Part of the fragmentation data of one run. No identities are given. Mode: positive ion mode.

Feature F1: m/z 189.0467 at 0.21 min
101.0194 4
118.0460 6
119.0301 35
120.0310 2
129.0142 7
136.0565 3
137.0406 20
147.0249 100
148.0260 8
161.0518 19
165.0355 27
166.0366 2
179.0623 11

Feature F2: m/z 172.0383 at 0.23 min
96.0682 15
97.0711 24
98.0795 8
103.0170 8
109.0760 15
110.0793 42
119.0300 12
120.0311 29
121.0276 63
125.0905 13
127.1063 18
130.0165 16
131.0116 10
137.0406 6
137.9991 5
138.0416 16
139.0381 32
140.0026 13
147.0031 6
147.0250 9
148.0261 52
149.0086 39
149.0231 100
150.0067 12
159.0109 12
166.0367 13
167.0329 30
168.0137 8

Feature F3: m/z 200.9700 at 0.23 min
55.0657 3
61.0400 23
62.9821 11
80.9478 4
95.0075 3
96.0813 3
112.0369 13
113.0208 4
119.0300 4
136.9963 42
142.0472 18
142.9478 5
143.0313 27
154.0970 5
155.0069 52
157.9879 7
158.9712 7
164.9301 100
168.9795 4
175.9990 7
176.9823 11
177.0237 4
177.9856 31
178.0226 4
181.9888 38
182.9830 8

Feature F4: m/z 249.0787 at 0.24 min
80.9478 7
82.9450 3
83.0217 80
104.1067 3
112.0368 6
112.8955 6
118.0861 19
119.0301 4
129.0144 4
134.0189 3
136.0481 100
147.0250 42
148.0255 3
161.0520 10
164.9200 4
164.9313 2
165.0359 10
179.0629 7
180.8929 77
181.0088 2
189.0468 14
191.0402 24
191.0766 7
202.9794 3
214.0558 5

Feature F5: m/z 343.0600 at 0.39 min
70.0654 4
114.0660 3
152.0318 3
167.0314 100
168.0350 3
170.0420 4
181.0103 4
199.0211 13
204.0630 2
215.0166 3
229.1177 3
343.0633 35

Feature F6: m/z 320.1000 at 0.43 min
85.0285 8
86.0965 4
99.0440 4
100.1120 2
114.0662 3
127.0390 3
141.0182 2
143.0338 8
145.0495 16
159.0654 2
174.0386 4
188.0542 100
189.0580 3
320.0963 23

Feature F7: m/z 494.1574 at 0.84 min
114.0659 3
122.0269 10
127.0388 18
144.0804 4
146.0600 18
159.0918 4
164.0377 18
188.0705 100
189.0736 5
205.0972 26
211.0575 5
306.0434 24
307.0450 3

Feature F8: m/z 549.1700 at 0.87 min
144.0810 3
146.0600 19
159.0914 3
188.0705 100
189.0735 5
205.0970 26

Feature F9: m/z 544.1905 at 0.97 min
136.0614 3
144.0806 4
146.0599 17
159.0916 4
162.0547 4
188.0705 100
189.0739 6
205.0969 32

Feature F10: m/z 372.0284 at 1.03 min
85.0284 2
98.9866 4
114.0663 7
116.9969 4
121.0285 12
135.0075 4
178.0172 5
178.0866 2
180.0328 5
180.0655 20
196.0279 5
196.0604 5
196.0953 2
198.0556 4
206.0123 24
223.0393 5
224.0231 100
225.0260 4
230.0233 19
242.0334 22
248.0341 41
266.0444 44
284.0531 4
287.9841 10
311.9956 10
330.0065 37
331.0078 3
348.0172 6

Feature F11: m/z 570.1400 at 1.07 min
85.0283 2
134.0598 44
141.0181 3
164.0705 100
165.0737 7
166.0860 2
340.1031 43
340.1441 3
341.1031 2

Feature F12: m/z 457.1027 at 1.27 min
56.9651 4
105.0334 2
156.0770 3
192.0331 29
210.0437 100
211.0477 4
218.0115 4
228.0543 19
236.0229 55
237.0256 3
254.0333 93
255.0365 5
272.0436 6
278.0442 3
296.0562 2
327.1011 25
328.1038 2
345.1117 4
353.0812 5
358.0602 2
397.0707 46
398.0736 5
415.0814 19

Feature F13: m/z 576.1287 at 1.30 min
56.9650 2
174.0211 2
192.0329 35
210.0436 97
211.0470 4
218.0115 4
228.0543 19
236.0228 61
237.0260 3
254.0332 100
255.0369 4
272.0435 5
327.1011 32
328.1047 2
345.1119 6
353.0807 8
358.0599 2
371.0912 3
397.0705 78
398.0730 7
415.0810 29
416.0837 2

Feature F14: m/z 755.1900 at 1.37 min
192.0336 17
210.0438 60
218.0121 3
228.0544 15
236.0230 48
254.0333 81
327.1009 32
345.1133 6
353.0812 7
358.0608 2
397.0704 100
398.0720 7
415.0811 37
416.0853 2

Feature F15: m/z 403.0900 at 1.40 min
95.0489 2
105.0335 48
114.0661 3
134.0599 10
144.0807 6
162.0549 9
167.0702 8
224.0294 100
225.0334 5
227.1394 3
295.1008 9
300.0805 2
339.0915 4
344.0698 4
383.0808 10

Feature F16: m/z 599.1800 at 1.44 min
152.0318 10
204.0089 8
206.0246 13
247.0508 5
248.0349 6
287.0998 4
293.0562 4
335.0668 100
336.0699 6
419.0521 2

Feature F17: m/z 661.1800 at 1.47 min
97.9910 2
116.0018 8
134.0124 7
142.0172 6
160.0283 9
188.0381 4
192.0335 8
206.0486 17
218.0485 5
224.0595 4
259.0748 100
260.0561 8
277.0854 71
278.0688 5
321.0754 11
339.0865 3
438.1334 12
482.1225 35

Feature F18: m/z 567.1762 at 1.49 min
97.9913 4
116.0019 8
134.0124 6
142.0174 9
160.0281 13
188.0382 2
192.0328 10
206.0486 12
210.0432 3
218.0490 4
224.0598 4
227.0699 3
236.0589 2
259.0750 100
260.0550 6
260.0790 4
277.0854 71
278.0885 3
303.0685 15
312.0691 4
321.0748 3
344.1279 18
345.1122 3
395.1268 3
435.1201 3
479.1974 5
523.1850 2
567.1745 6

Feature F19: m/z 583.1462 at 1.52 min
130.0498 3
155.9743 3
157.9898 12
164.9998 5
175.0165 10
200.9956 4
208.0056 14
230.0263 7
232.0422 16
234.0210 100
235.0234 6
243.0419 5
261.0319 3
273.0312 13
274.0393 58
275.0462 60
276.0319 5
291.0421 4
293.0576 66
294.0602 6
307.0367 52
308.0371 5
319.0371 26
320.0396 3
360.1002 7
361.0841 13
411.0999 7
495.1695 2

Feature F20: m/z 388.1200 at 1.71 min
61.0400 3
85.0284 8
113.0230 4
125.0707 2
131.0337 3
141.0179 5
145.0282 14
159.0288 3
177.0545 100
178.0580 7
195.0650 43
196.0684 2
199.0276 4
262.9888 4
305.0110 5
323.0211 2

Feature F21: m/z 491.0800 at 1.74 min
61.0400 15
64.9372 3
97.9912 5
114.0661 5
116.0017 14
130.0497 3
134.0125 13
181.0175 7
188.0380 8
199.0273 27
206.0478 27
218.0489 6
224.0578 4
241.0484 4
244.9780 5
259.0750 100
260.0572 7
262.9896 38
273.0407 4
277.0854 57
280.9996 5
286.9999 19
287.0989 7
305.0107 63
321.0740 37
323.0227 23
339.0864 12
458.4128 4

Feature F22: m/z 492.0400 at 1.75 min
61.0399 19
114.0661 3
116.0023 2
116.9974 3
130.0498 2
181.0168 17
199.0274 39
206.0490 9
217.0394 4
223.0396 4
229.0646 4
241.0500 20
244.9794 17
259.0754 23
260.0790 10
262.9891 61
277.0852 18
280.9998 10
286.7909 2
286.9998 23
287.1003 13
305.0109 100
306.0137 4
321.0764 4
323.0216 44

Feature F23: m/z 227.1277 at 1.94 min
70.0654 100
93.0699 2
147.1168 2
157.0843 3
158.9881 8
181.0971 20
201.0096 4

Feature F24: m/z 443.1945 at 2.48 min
103.0389 9
145.0171 4
163.0277 4
171.0327 5
189.0433 16
207.0538 7
241.0743 25
259.0848 100
260.0883 4
267.1202 3
268.1902 3
277.0951 8
443.1954 27

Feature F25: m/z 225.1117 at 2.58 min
67.0546 16
79.0543 15
81.0336 14
91.0542 20
93.0698 17
95.0491 17
95.0855 46
99.0441 13
105.0699 18
107.0490 29
107.0856 13
109.0283 15
111.0439 12
119.0855 50
123.0804 18
125.0597 67
133.1011 31
137.0959 20
143.0854 15
147.0803 34
161.0961 85
165.0909 42
171.0801 13
179.1064 34
179.1419 14
189.0909 51
207.1009 43
225.1104 100

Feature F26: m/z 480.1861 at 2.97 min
84.0807 3
85.0284 3
137.0596 8
151.0388 3
175.0751 3
177.0539 3
197.0806 10
198.0843 10
203.0701 100
204.0742 6
217.0414 14
218.0453 3
219.0385 3
230.0727 5
236.0997 2
267.1213 5
268.1259 6
269.1326 2
303.0860 6
304.1536 51
305.1576 3
480.1861 6

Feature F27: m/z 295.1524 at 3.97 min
67.0545 30
81.0699 43
91.0543 21
93.0699 36
95.0855 42
105.0699 26
107.0853 33
109.1012 30
119.0854 29
121.0648 24
121.1012 35
133.1009 36
135.1165 22
147.1167 23
149.0961 21
151.1118 28
171.1164 25
175.1119 20
185.1329 21
199.1114 21
213.1273 26
231.1385 26
235.1327 23
241.1219 35
259.1325 59
277.1421 36
277.2159 38
295.1509 100

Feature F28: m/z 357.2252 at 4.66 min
67.0545 3
81.0700 12
93.0700 6
95.0854 14
105.0698 4
107.0854 6
109.1012 9
119.0857 5
121.1010 6
123.1168 4
133.1012 5
135.1167 10
145.1014 3
147.1169 8
149.1327 7
159.1166 3
161.1327 7
162.1125 8
163.1480 3
175.1483 5
181.1227 3
195.1381 3
201.1633 5
215.1793 5
247.1692 4
261.1839 4
339.2688 3
357.2246 100

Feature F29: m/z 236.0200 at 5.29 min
70.9672 2
74.9311 6
83.0216 18
93.0701 6
95.0859 4
98.9864 36
116.9972 50
119.0856 3
133.1010 4
134.9633 14
135.0078 45
152.9332 3
152.9738 90
153.0185 5
157.1022 3
159.0188 39
170.9440 16
170.9845 54
172.9775 3
177.0295 100
189.1633 5
194.9953 18
195.0413 10
200.0466 3
213.0060 12

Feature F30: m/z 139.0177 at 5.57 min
56.9652 100
61.0401 10
72.9374 5
90.9476 2
93.0698 2
96.0083 4
97.9913 6
98.9839 4
108.0146 3
110.0597 2
111.0552 2
111.9682 3
113.9636 24
116.0020 5
116.9720 10
116.9970 2
121.0396 8
121.0760 2
122.0600 4
131.9741 19
132.9693 5
135.0074 3

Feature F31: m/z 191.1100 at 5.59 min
90.9031 3
105.9629 2
107.0489 2
107.9301 2
117.0695 3
128.0189 4
131.0856 2
132.9251 2
132.9699 3
139.9807 3
140.0296 8
141.0248 11
145.1011 10
146.0600 6
149.9403 2
150.9354 31
163.0752 4
167.9505 3
167.9771 3
168.0244 8
168.9461 100
169.0190 5
186.9564 2
191.1068 3

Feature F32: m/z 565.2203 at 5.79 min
58.8935 4
60.9300 4
114.0662 36
120.8760 5
131.9739 23
132.9694 8
143.9742 6
150.9809 6
174.9804 100
186.9805 20
192.9901 36
201.1521 5
202.9765 9
229.2408 7
235.0763 5
235.1041 5
248.9806 6
290.9905 11
335.2447 5

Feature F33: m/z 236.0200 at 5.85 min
56.9653 4
74.9310 5
83.0218 17
98.9865 37
99.9817 2
116.9970 51
134.9634 12
135.0075 61
152.9340 6
152.9739 88
153.0177 5
159.0188 41
170.9440 41
170.9840 64
172.9431 3
172.9773 12
175.9896 3
177.0293 100
188.9561 4
190.9885 4
194.9949 20
195.0398 13
200.0456 4
211.9397 3
213.0069 13

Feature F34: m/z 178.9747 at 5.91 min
56.9652 9
95.0490 4
97.9912 3
98.9865 4
105.0334 100
106.0368 14
111.9682 5
116.0019 2
116.9718 7
116.9971 6
129.9788 3
135.0075 11
135.0552 6
139.9879 3

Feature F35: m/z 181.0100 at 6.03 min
56.9652 8
95.0490 3
97.9913 2
98.9865 3
105.0334 100
106.0367 14
111.9683 5
116.0019 2
116.9718 8
116.9970 5
124.0392 3
129.9787 3
135.0075 11
135.0552 5
139.9877 3

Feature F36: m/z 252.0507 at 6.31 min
70.0655 3
72.8941 3
80.9479 12
82.9448 5
83.0215 6
86.0602 4
87.8733 3
110.8787 3
166.2150 3
168.9462 4
208.0789 100
211.1075 67
252.0509 51

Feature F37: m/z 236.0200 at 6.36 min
56.9651 2
62.8845 2
74.9312 6
83.0216 21
98.9865 48
116.9970 56
134.9632 14
135.0076 53
152.9346 4
152.9737 84
153.0186 4
159.0190 45
170.9452 28
170.9844 65
172.9428 10
172.9780 4
176.0346 4
177.0295 100
179.1066 4
194.9957 16
195.0405 10
213.0060 11

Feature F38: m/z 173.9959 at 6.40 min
64.9507 2
74.9311 15
84.9597 4
92.9000 4
98.9867 14
116.9970 19
122.1064 2
130.0650 100
130.1227 4
130.9025 2
131.0683 3
133.9288 11
135.0076 32
135.9269 4
148.0753 3
151.9397 32
152.9738 6
153.9363 20
170.9845 10
171.9472 5

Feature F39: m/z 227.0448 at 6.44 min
84.9597 44
86.0965 3
98.9865 11
100.1120 3
101.9861 7
102.9701 10
114.9562 6
115.9641 5
116.9720 6
116.9971 12
117.9795 13
119.9754 5
119.9963 6
120.9807 3
132.9669 4
135.0076 14
139.9877 2
140.9953 2
143.9589 3
143.9969 4
144.9919 27
161.9693 14
162.0070 8
163.0025 100
163.9651 7
181.0129 14
186.0188 4

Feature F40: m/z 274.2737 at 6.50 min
88.0758 11
106.0862 10
274.2733 100

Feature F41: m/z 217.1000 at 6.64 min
74.9310 16
98.9865 23
116.9973 35
133.9283 4
134.8862 4
134.9627 5
135.0076 53
135.9263 26
151.9397 21
152.9737 92
153.0196 5
153.9367 100
170.9841 84
171.9469 6
176.9540 8
176.9704 5
193.9993 4
196.0476 4

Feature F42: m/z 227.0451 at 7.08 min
84.9598 43
98.9866 12
101.9863 6
102.9701 10
114.9563 20
115.9641 14
116.9518 7
116.9720 19
116.9969 10
117.9798 41
118.9675 5
119.9751 14
119.9968 7
132.9668 13
134.9624 5
135.0076 14
139.9878 7
140.9958 8
143.9591 8
144.9921 28
161.9696 57
162.0072 11
162.9733 5
163.0027 100
163.9650 23
179.9799 6
181.0130 13
186.0191 5

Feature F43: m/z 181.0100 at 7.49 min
56.9652 4
57.9352 2
95.0490 4
98.9613 4
105.0334 100
106.0368 15
111.9682 3
112.9667 4
116.9718 52
130.9773 2
135.0075 4
135.0552 5
139.9877 24
148.9621 2

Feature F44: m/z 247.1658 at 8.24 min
84.0443 2
109.9545 3
124.0869 100
125.0903 4
129.0658 3
134.9857 3
138.9808 18
165.1128 4
182.9705 23
223.9718 2
232.9912 2

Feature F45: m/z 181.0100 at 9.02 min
57.9353 5
69.0339 3
95.0490 5
98.9612 8
105.0334 98
106.0368 12
111.9681 6
112.9664 2
116.9718 100
124.0395 3
129.9788 3
135.0551 11
138.0660 3
138.1020 5
139.0864 2
139.0977 4
139.9877 49
140.9951 3
148.9617 3
163.0865 2
164.0816 4

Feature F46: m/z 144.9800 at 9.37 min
62.9294 16
103.9555 11
121.9661 100
144.9821 6

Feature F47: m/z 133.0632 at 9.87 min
65.0264 6
86.0964 27
88.0042 7
89.0019 100
90.0007 22
92.0367 14
93.0445 4
97.0097 4
98.0073 71
106.0524 6
117.9591 27
118.9673 6
123.9643 4
133.0634 48

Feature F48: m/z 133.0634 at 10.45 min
65.0263 25
86.0964 59
89.0020 90
90.0008 28
92.0366 9
97.0093 6
98.0073 100
106.0525 6
112.0183 6
117.9595 34
133.0634 54

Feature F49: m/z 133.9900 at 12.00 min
51.9405 4
56.9652 5
60.9581 14
61.0400 14
70.0042 15
77.0130 6
78.0109 9
79.0094 53
88.0145 25
89.0020 31
90.0007 100
90.0193 13
91.0005 33
98.0072 23
99.0059 73
100.0057 23
101.0110 17
102.0100 5
102.0249 5
108.0114 5
117.9594 13
118.9595 5
119.9572 23
120.9570 4
120.9660 5
121.9565 7
121.9661 9
123.9639 4

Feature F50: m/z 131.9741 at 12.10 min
56.9652 15
61.0400 10
68.0077 23
72.9373 24
74.9756 2
77.0129 64
77.9988 3
78.9987 2
79.0180 4
86.0181 12
86.0965 2
87.0040 34
88.0042 100
89.0019 44
89.0229 3
90.9476 9
97.0094 39
98.0071 18
99.0135 5
100.0142 3
100.0285 5
108.9582 2
113.9636 30
114.9656 5
115.9639 24
116.9721 4
117.9593 10
131.9741 15

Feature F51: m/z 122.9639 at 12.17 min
56.9652 33
70.0128 14
79.0180 100
88.0231 56
97.0284 2

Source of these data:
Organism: Homo sapiens
Instrument: Q Exactive
Preparation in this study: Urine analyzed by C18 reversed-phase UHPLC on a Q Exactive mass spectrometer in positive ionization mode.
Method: C18 RP-UHPLC positive mode, Q Exactive
Clinical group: healthy
Material: urine
Project: SEED Grants - - Urine
